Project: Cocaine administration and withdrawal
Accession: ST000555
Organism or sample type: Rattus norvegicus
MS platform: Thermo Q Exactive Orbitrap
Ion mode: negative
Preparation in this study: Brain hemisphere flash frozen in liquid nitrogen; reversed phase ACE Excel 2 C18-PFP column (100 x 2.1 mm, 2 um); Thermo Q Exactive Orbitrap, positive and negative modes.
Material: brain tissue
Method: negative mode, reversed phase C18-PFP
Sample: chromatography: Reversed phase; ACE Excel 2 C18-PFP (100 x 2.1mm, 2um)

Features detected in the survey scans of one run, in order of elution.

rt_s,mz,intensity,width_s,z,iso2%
129,713.0,9.1e5,3,1,9
130,356.2,1.7e6,2,1,3
130,712.2,1.5e5,2,-,-
130,795.9,5.8e4,2,-,-
130,751.9,5.7e4,3,1,9
130,208.1,3.2e6,2,1,2
130,564.8,5.5e5,2,1,8
130,722.0,1.3e5,2,1,6
130,564.1,7.1e4,2,-,-
130,395.2,6.4e4,2,1,11
131,417.1,7.2e5,2,1,7
131,365.1,4.1e5,2,1,5
131,207.2,3.5e5,1,-,-
131,416.3,2.7e5,2,-,-
131,573.9,1.8e5,2,1,-
131,648.4,1.1e5,2,1,-
131,561.0,6.9e4,2,1,-
131,573.2,6.7e4,2,-,-
131,439.2,6.5e4,2,1,14
131,413.0,1.7e5,2,1,-
131,570.0,7.9e4,2,1,25
131,549.2,6.6e4,2,-,-
131,643.3,5.6e4,1,-,-
131,204.1,6.9e5,2,1,3
131,412.1,2.7e5,2,-,-
131,411.4,1.1e5,2,-,-
131,500.4,8.5e4,2,1,-
131,568.9,8.1e4,2,-,-
131,272.2,7.4e4,2,1,-
131,638.4,6.2e4,2,1,-
132,203.1,2.6e6,2,-,-
132,407.0,8.7e5,2,1,7
132,544.1,1.8e5,2,1,10
132,427.2,6.4e4,2,1,-
132,633.3,1.5e5,2,1,-
132,839.1,6.3e4,2,1,19
133,241.1,1.2e5,2,1,6
133,429.1,7.8e4,2,1,9
133,222.1,7.8e4,2,1,3
135,356.2,1.9e5,2,1,8
137,249.1,2.0e5,2,1,-
137,701.7,8.8e4,2,1,-
139,194.0,2.3e5,2,1,2
144,444.2,6.7e4,2,1,-
148,261.1,1.2e5,2,1,3
148,231.1,9.7e4,2,1,-
148,224.0,7.9e4,2,-,-
152,202.1,1.5e5,2,1,-
157,414.2,1.5e5,3,1,6
159,389.1,2.0e5,2,1,11
160,225.2,5.7e4,23,1,-
162,236.1,1.1e5,2,1,2
163,446.2,6.1e4,2,1,7
164,414.1,1.7e5,2,1,5
165,187.0,1.4e5,2,1,6
166,400.2,4.1e5,2,1,5
166,800.9,8.1e4,2,1,13
170,739.2,1.0e5,2,1,-
175,620.2,1.3e5,2,1,-
175,618.2,9.8e4,2,1,-
175,821.0,9.3e4,2,1,-
175,419.1,8.8e4,2,1,-
175,819.0,6.9e4,2,1,-
175,840.9,6.4e4,2,1,-
175,622.2,5.6e4,2,1,22
175,198.0,5.2e6,2,1,28
175,396.9,1.2e6,2,1,-
175,398.9,7.3e5,2,1,20
175,396.3,1.6e5,3,-,-
175,823.0,8.5e4,2,1,22
175,421.1,6.6e4,2,-,-
176,736.0,1.3e5,2,1,-
176,738.1,6.3e4,2,1,12
176,360.1,5.3e5,4,1,-
176,245.0,2.0e5,2,1,-
176,783.4,9.9e4,2,1,17
176,371.1,8.7e4,2,1,7
176,537.0,6.0e4,2,1,17
176,898.0,5.9e4,2,-,-
177,362.1,1.8e5,4,1,3
177,605.9,9.6e4,2,1,-
177,721.0,2.1e5,4,1,-
177,723.0,1.6e5,3,1,22
180,735.9,6.0e4,2,1,-
181,255.1,7.4e5,2,1,2
181,750.9,2.4e5,2,1,16
185,265.1,8.9e4,2,1,9
186,293.1,7.8e4,2,1,8
188,226.1,1.0e5,2,1,-
189,242.0,9.9e5,2,1,-
189,244.0,9.2e5,2,1,1
189,486.8,2.5e5,2,1,-
189,484.8,1.7e5,2,-,-
189,488.8,1.3e5,2,1,6
189,486.2,1.2e5,2,-,-
189,509.0,6.1e4,3,1,-
189,752.0,6.0e4,3,1,-
189,754.0,5.9e4,2,1,-
189,528.3,8.2e4,2,1,7
205,935.4,5.6e4,3,-,-
208,895.1,3.8e5,2,1,-
208,952.1,1.6e5,2,1,6
208,850.6,6.7e4,2,-,-
212,723.3,1.3e5,2,1,-
213,774.1,1.2e5,2,-,-
215,748.1,6.5e4,2,1,-
216,798.9,7.3e4,2,1,-
217,451.4,1.6e5,2,1,5
217,513.1,1.1e5,2,1,9
229,869.5,8.1e4,3,1,17
229,614.9,7.0e4,1,1,-
230,665.8,7.4e4,2,1,-
235,597.0,7.1e4,3,1,-
245,158.2,2.4e6,2,1,1
245,157.4,5.9e5,1,-,-
245,156.3,7.4e4,2,-,-
247,487.3,1.0e6,2,1,5
247,243.3,3.2e5,2,1,-
247,509.2,1.3e5,2,1,10
247,997.4,7.1e4,2,1,20
247,975.4,1.2e5,2,1,17
248,283.2,1.8e5,2,1,-
250,444.3,1.2e5,2,1,-
264,285.2,3.9e5,2,1,2
267,471.3,1.0e5,2,1,7
267,444.3,8.0e4,2,1,9
267,309.3,6.7e4,2,1,15
271,471.3,1.5e5,2,1,5
272,333.2,1.9e5,2,1,-
276,157.1,6.4e4,2,-,-
277,335.2,5.8e4,2,1,-
278,239.2,9.0e4,2,1,-
279,293.1,5.5e5,2,1,2
280,311.2,7.9e5,2,1,3
280,155.2,7.8e4,2,-,-
280,333.3,6.8e4,2,1,-
281,243.1,1.7e5,2,1,2
282,305.1,6.8e4,2,1,-
288,379.9,1.2e5,2,1,-
288,382.0,7.8e4,2,1,17
289,422.3,8.7e4,2,1,12
292,313.3,3.3e5,2,1,4
292,277.2,7.7e4,2,1,-
293,361.3,7.2e4,2,1,-
294,190.2,6.0e6,2,1,1
295,189.3,8.6e5,2,-,-
295,241.2,7.4e5,3,1,-
295,188.4,1.8e5,2,-,-
295,215.1,6.8e4,2,1,-
296,171.1,6.0e4,2,1,-
297,422.3,7.9e4,2,1,12
299,514.4,1.9e5,1,1,10
300,243.2,2.6e5,2,-,-
301,241.2,4.2e5,2,1,-
301,407.4,1.3e6,2,1,4
301,837.6,2.6e5,2,1,15
301,815.4,1.8e5,2,1,17
301,491.0,1.1e5,2,1,8
302,279.2,6.6e4,2,1,-
302,223.2,9.1e4,2,1,-
303,243.2,1.5e6,2,1,2
304,221.1,2.0e6,2,1,-
304,269.2,3.1e5,3,1,-
304,255.2,1.8e5,2,1,-
304,197.2,1.5e5,3,1,-
304,327.2,6.3e4,3,1,-
305,277.1,5.2e5,2,1,-
306,249.2,2.3e5,2,1,7
307,271.3,6.6e5,3,1,3
307,241.2,2.7e5,2,1,-
307,295.2,2.1e5,3,1,-
307,681.3,8.0e4,2,1,-
308,659.4,1.8e5,2,1,-
308,317.2,2.9e5,2,1,-
309,635.2,1.0e6,2,1,6
309,657.3,2.5e5,2,1,-
309,448.3,6.9e4,2,1,-
309,112.0,1.8e5,274,-,-
309,304.2,5.5e4,2,1,-
309,391.4,1.4e5,2,1,-
309,267.2,1.0e5,2,-,-
310,223.2,2.3e6,2,1,2
310,247.2,1.3e7,1,1,2
310,211.2,3.0e5,1,1,-
310,494.8,2.9e5,2,-,-
310,292.9,1.2e5,3,-,-
310,470.6,6.2e4,1,-,-
310,199.2,1.7e6,2,1,1
310,297.3,8.2e5,2,1,-
310,661.3,7.7e5,2,1,13
310,683.3,2.3e5,2,1,-
310,330.3,1.3e5,2,-,-
311,285.3,1.0e5,2,-,-
312,445.2,7.8e4,2,1,-
312,397.2,6.1e4,3,-,-
313,265.2,6.5e4,2,-,-
313,875.4,6.1e4,4,-,-
313,225.2,1.3e7,2,1,1
313,450.8,1.4e5,2,1,-
313,261.2,9.2e4,2,1,-
